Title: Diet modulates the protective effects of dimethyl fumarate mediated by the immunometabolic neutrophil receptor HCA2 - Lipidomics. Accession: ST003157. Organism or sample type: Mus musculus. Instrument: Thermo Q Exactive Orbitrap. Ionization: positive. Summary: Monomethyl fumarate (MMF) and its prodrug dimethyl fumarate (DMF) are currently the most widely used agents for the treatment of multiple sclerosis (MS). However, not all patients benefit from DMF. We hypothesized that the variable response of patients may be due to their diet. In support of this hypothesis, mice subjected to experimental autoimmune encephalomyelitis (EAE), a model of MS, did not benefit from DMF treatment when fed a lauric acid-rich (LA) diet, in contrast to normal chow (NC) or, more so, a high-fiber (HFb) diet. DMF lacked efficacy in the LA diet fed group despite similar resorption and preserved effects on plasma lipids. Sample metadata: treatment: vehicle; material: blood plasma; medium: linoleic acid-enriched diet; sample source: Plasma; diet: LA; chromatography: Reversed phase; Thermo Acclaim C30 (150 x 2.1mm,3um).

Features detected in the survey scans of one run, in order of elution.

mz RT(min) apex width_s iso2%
704.482 4.23 3.3e5 9 -
406.290 4.23 3.2e5 7 -
628.191 4.25 4.4e6 8 41
576.399 4.25 1.6e6 11 -
433.282 4.25 9.1e5 8 -
371.099 4.25 4.2e5 7 -
652.496 4.25 3.6e5 7 -
355.067 4.25 2.9e5 7 -
608.470 4.25 2.4e5 7 -
598.381 4.25 2.3e5 10 -
585.267 4.28 1.9e6 8 -
694.462 4.28 4.2e5 8 -
607.249 4.28 4.1e5 7 -
299.137 4.28 3.9e5 7 -
996.671 4.28 3.3e5 15 -
953.146 4.28 3.1e5 14 -
629.230 4.28 3.1e5 8 -
406.327 4.28 2.8e5 31 -
508.374 4.31 7.1e5 10 -
732.477 4.31 2.4e5 12 -
651.213 4.31 2.3e5 8 -
664.452 4.34 6.9e5 14 19
560.366 4.37 5.4e6 9 6
501.293 4.37 1.1e6 11 -
952.645 4.37 3.6e5 14 -
576.340 4.37 3.6e5 9 -
707.504 4.37 2.9e5 10 -
996.166 4.37 2.6e5 12 -
639.444 4.37 2.6e5 14 -
973.651 4.37 2.4e5 12 -
510.390 4.39 8.4e6 11 4
489.311 4.39 1.3e6 9 -
532.372 4.39 1.3e6 9 18
896.611 4.39 7.4e5 8 -
520.374 4.39 6.3e5 11 -
564.400 4.39 5.6e5 14 -
466.327 4.39 4.6e5 9 -
473.298 4.39 3.4e5 9 -
908.619 4.39 2.3e5 13 -
793.625 4.43 2.2e6 8 12
602.415 4.43 1.3e6 11 -
511.293 4.43 1.2e6 9 -
710.195 4.43 8.6e5 9 35
362.301 4.43 6.9e5 8 -
431.382 4.43 6.8e5 9 -
424.280 4.43 6.8e5 9 -
536.405 4.43 5.9e5 11 -
266.171 4.43 4.1e5 13 -
678.468 4.50 3.8e6 14 10
700.450 4.50 5.8e5 19 -
584.426 4.50 2.8e5 10 -
672.463 4.57 1.2e6 15 9
456.403 4.57 3.6e5 10 -
650.481 4.57 3.3e5 9 -
503.327 4.59 3.8e5 12 -
635.473 4.59 3.6e5 15 -
328.319 4.59 2.6e5 9 -
971.561 4.65 6.7e5 5 -
423.307 4.65 2.7e5 9 -
950.634 4.67 1.7e6 10 24
955.588 4.67 1.5e6 8 -
698.474 4.67 1.2e6 10 -
705.518 4.67 6.6e5 10 -
694.440 4.67 5.5e5 8 -
730.508 4.67 4.1e5 11 -
547.291 4.67 2.4e5 12 -
741.551 4.67 2.4e5 8 -
546.352 4.70 4.8e6 14 5
720.456 4.70 1.9e6 10 -
437.359 4.70 1.6e6 9 -
487.278 4.70 1.1e6 11 -
544.336 4.70 1.1e6 16 -
656.469 4.70 1.1e6 8 -
459.341 4.70 9.4e5 8 -
542.320 4.70 4.4e5 11 -
455.333 4.70 4.2e5 8 -
459.247 4.70 2.7e5 14 -
704.484 4.70 2.7e5 16 -
453.317 4.70 2.7e5 9 -
485.263 4.70 2.5e5 12 -
916.378 4.70 2.4e5 13 -
518.320 4.75 7.4e5 14 -
790.557 4.75 5.6e5 17 -
1227.679 4.75 5.5e5 11 -
600.398 4.78 4.6e6 11 -
1205.697 4.78 6.0e5 9 -
332.291 4.78 5.5e5 8 -
284.294 4.78 5.3e5 9 -
708.479 4.78 3.8e5 11 -
389.971 4.78 2.8e5 47 -
838.556 4.78 2.7e5 13 -
725.516 4.78 2.5e5 18 -
641.461 4.81 1.1e7 8 8
578.416 4.81 7.2e6 10 7
515.309 4.81 2.6e6 11 -
310.309 4.81 1.4e6 8 -
582.387 4.81 8.4e5 11 -
590.356 4.81 7.1e5 11 -
541.325 4.81 4.8e5 11 -
642.370 4.81 4.7e5 13 -
657.435 4.81 4.0e5 8 -
812.540 4.81 3.8e5 16 -
990.380 4.81 3.0e5 24 -
866.557 4.81 2.9e5 24 -
849.545 4.81 2.6e5 58 -
619.479 4.85 8.0e6 10 8
712.411 4.85 1.4e6 9 -
585.350 4.85 1.2e6 9 -
660.398 4.85 1.1e6 9 -
534.390 4.85 6.9e5 10 -
702.211 4.85 5.6e5 9 -
788.542 4.85 4.7e5 26 -
709.448 4.85 4.1e5 10 -
1012.645 4.85 3.7e5 10 -
810.524 4.85 3.3e5 14 -
968.366 4.85 2.8e5 33 -
854.552 4.85 2.7e5 60 -
911.580 4.85 2.5e5 27 -
898.831 4.85 2.4e5 51 -
1045.411 4.85 2.4e5 16 -
976.621 4.85 2.3e5 32 -
1160.734 4.85 2.3e5 45 -
667.476 4.88 2.5e6 9 -
646.498 4.88 1.9e6 15 -
413.264 4.88 5.3e5 9 -
853.537 4.88 4.2e5 42 -
857.950 4.88 2.6e5 39 -
902.177 4.88 2.6e5 30 -
862.343 4.88 2.5e5 37 -
1171.742 4.88 2.4e5 36 -
910.781 4.88 2.4e5 21 -
706.499 4.88 2.4e5 23 -
393.296 4.96 3.8e6 9 -
1316.728 4.96 1.5e6 8 29
1338.710 4.96 5.9e5 8 -
1333.754 4.96 3.9e5 8 -
835.926 4.96 3.6e5 22 -
818.518 4.96 3.2e5 19 -
844.931 4.96 2.8e5 13 -
809.912 4.96 2.5e5 22 -
645.494 4.99 4.5e6 15 -
1011.610 4.99 6.5e5 9 -
336.324 4.99 6.1e5 8 -
647.501 4.99 3.6e5 15 -
1024.407 4.99 3.6e5 49 -
862.545 4.99 3.2e5 30 -
818.718 4.99 2.5e5 24 -
871.146 4.99 2.4e5 27 -
999.574 5.03 3.3e6 11 26
369.350 5.03 2.8e6 9 -
604.432 5.03 1.6e6 11 -
473.316 5.03 1.5e6 9 -
1006.659 5.03 1.4e6 9 -
552.308 5.03 1.3e6 11 -
1487.865 5.03 9.9e5 9 -
648.458 5.03 9.5e5 11 -
1067.561 5.03 8.6e5 11 -
631.162 5.03 6.2e5 11 -
994.619 5.03 5.8e5 9 -
1002.394 5.03 5.8e5 49 -
1035.665 5.03 4.8e5 50 -
968.621 5.03 4.6e5 64 -
368.423 5.03 4.5e5 9 -
946.608 5.03 4.2e5 66 -
827.121 5.03 4.1e5 18 -
617.178 5.03 3.9e5 11 -
979.627 5.03 3.9e5 67 -
800.705 5.03 3.8e5 20 -
495.298 5.03 3.8e5 9 -
990.633 5.03 3.8e5 52 -
1035.413 5.03 3.7e5 44 -
1028.652 5.03 3.6e5 15 -
1027.650 5.03 3.4e5 11 -
809.712 5.03 3.3e5 14 -
827.321 5.03 3.1e5 22 -
818.317 5.03 3.1e5 34 -
792.101 5.03 3.0e5 34 -
1135.549 5.03 3.0e5 9 -
700.233 5.03 3.0e5 10 -
858.152 5.03 3.0e5 37 -
809.512 5.03 3.0e5 58 -
800.906 5.03 3.0e5 18 -
875.557 5.03 2.9e5 49 -
1046.418 5.03 2.9e5 63 -
836.127 5.03 2.8e5 20 -
893.570 5.03 2.7e5 39 -
880.566 5.03 2.7e5 83 -
810.114 5.03 2.7e5 19 -
952.601 5.03 2.7e5 60 -
844.730 5.03 2.6e5 24 -
996.626 5.03 2.6e5 13 -
974.613 5.03 2.6e5 26 -
897.316 5.03 2.6e5 31 -
856.284 5.03 2.6e5 11 -
814.558 5.03 2.6e5 20 -
979.373 5.03 2.6e5 30 -
809.308 5.03 2.5e5 15 -
904.568 5.03 2.5e5 25 -
880.355 5.03 2.5e5 16 -
1182.751 5.03 2.5e5 55 -
